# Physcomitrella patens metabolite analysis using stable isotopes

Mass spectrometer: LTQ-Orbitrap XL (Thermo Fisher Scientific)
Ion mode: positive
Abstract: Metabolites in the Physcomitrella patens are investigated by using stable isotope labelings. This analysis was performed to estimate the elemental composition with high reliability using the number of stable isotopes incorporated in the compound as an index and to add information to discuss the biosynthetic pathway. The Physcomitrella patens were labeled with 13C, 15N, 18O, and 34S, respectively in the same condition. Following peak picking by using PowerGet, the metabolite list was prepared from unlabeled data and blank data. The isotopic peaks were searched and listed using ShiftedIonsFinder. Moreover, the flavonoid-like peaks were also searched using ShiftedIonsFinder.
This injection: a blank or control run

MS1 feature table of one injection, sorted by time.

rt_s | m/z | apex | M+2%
1928 | 578.639 | 3.8e3 | -
1931 | 431.384 | 1.2e4 | -
1931 | 509.194 | 4.0e3 | -
1931 | 416.228 | 3.8e3 | -
1931 | 211.133 | 3.7e3 | -
1931 | 532.349 | 3.4e3 | -
1933 | 280.129 | 3.5e3 | -
1933 | 394.280 | 3.4e3 | -
1938 | 450.269 | 5.0e3 | -
1941 | 350.269 | 1.4e4 | -
1943 | 473.362 | 7.8e3 | -
1943 | 110.521 | 4.5e3 | -
1943 | 130.521 | 3.7e3 | -
1948 | 267.159 | 4.0e3 | -
1948 | 347.225 | 3.9e3 | -
1951 | 436.254 | 7.3e3 | -
1953 | 110.521 | 5.6e3 | -
1953 | 232.190 | 4.7e3 | -
1963 | 239.164 | 3.8e3 | -
1963 | 416.227 | 3.2e3 | -
1963 | 273.169 | 3.1e3 | -
1966 | 406.280 | 1.0e4 | -
1966 | 269.174 | 3.6e3 | -
1966 | 334.186 | 3.3e3 | -
1968 | 214.180 | 5.7e3 | -
1968 | 271.145 | 5.1e3 | -
1968 | 314.232 | 4.1e3 | -
1970 | 344.243 | 1.1e4 | -
1970 | 372.238 | 4.5e3 | -
1970 | 137.132 | 3.3e3 | -
1970 | 934.290 | 3.3e3 | -
1970 | 335.225 | 3.1e3 | -
1973 | 343.295 | 1.4e4 | -
1973 | 376.269 | 1.2e4 | -
1973 | 370.258 | 3.8e3 | -
1973 | 578.388 | 3.4e3 | -
1973 | 142.961 | 3.3e3 | -
1975 | 529.384 | 1.8e4 | -
1975 | 207.029 | 4.2e3 | -
1975 | 259.238 | 4.0e3 | -
1978 | 110.521 | 5.7e3 | -
1978 | 436.309 | 3.6e3 | -
1983 | 288.217 | 1.5e4 | -
1983 | 243.159 | 5.6e3 | -
1983 | 141.091 | 4.4e3 | -
1983 | 449.294 | 3.3e3 | -
1983 | 321.166 | 3.1e3 | -
1985 | 213.148 | 5.0e3 | -
1985 | 524.343 | 3.8e3 | -
1985 | 286.237 | 3.1e3 | -
1988 | 119.013 | 1.3e4 | -
1988 | 282.221 | 1.3e4 | -
1988 | 360.310 | 7.9e3 | -
1988 | 279.231 | 3.9e3 | -
1988 | 195.138 | 3.7e3 | -
1988 | 464.358 | 3.6e3 | -
1988 | 421.317 | 3.2e3 | -
1990 | 258.206 | 1.0e4 | -
1990 | 246.134 | 4.4e3 | -
1990 | 578.516 | 4.4e3 | -
1990 | 188.634 | 3.8e3 | -
1990 | 509.194 | 3.7e3 | -
1990 | 272.185 | 3.6e3 | -
1993 | 371.290 | 1.0e4 | -
1993 | 326.232 | 6.5e3 | -
1993 | 178.009 | 4.7e3 | -
1995 | 223.060 | 8.6e3 | -
1995 | 195.084 | 7.4e3 | -
1995 | 396.295 | 4.0e3 | -
1995 | 322.186 | 3.4e3 | -
1997 | 351.237 | 3.8e3 | -
2000 | 368.264 | 1.1e4 | -
2000 | 292.263 | 5.8e3 | -
2000 | 578.536 | 4.1e3 | -
2000 | 187.958 | 3.8e3 | -
2002 | 195.090 | 7.8e3 | -
2002 | 235.190 | 4.0e3 | -
2005 | 110.521 | 6.3e3 | -
2005 | 302.020 | 5.8e3 | -
2005 | 280.248 | 5.5e3 | -
2005 | 109.022 | 5.0e3 | -
2005 | 306.999 | 3.8e3 | -
2010 | 389.272 | 3.4e3 | -
2015 | 144.982 | 3.8e3 | -
2017 | 332.119 | 8.6e3 | -
2017 | 223.072 | 3.4e3 | -
2017 | 578.665 | 3.3e3 | -
2020 | 380.077 | 5.7e3 | -
2020 | 187.959 | 4.7e3 | -
2020 | 181.122 | 3.5e3 | -
2020 | 207.029 | 3.4e3 | -
2022 | 445.317 | 1.1e4 | -
2022 | 198.067 | 4.5e3 | -
2022 | 286.958 | 3.8e3 | -
2025 | 494.296 | 5.4e3 | -
2025 | 488.285 | 4.1e3 | -
2025 | 200.184 | 3.3e3 | -
2027 | 288.253 | 1.3e4 | -
2027 | 191.164 | 5.3e3 | -
2027 | 432.387 | 4.5e3 | -
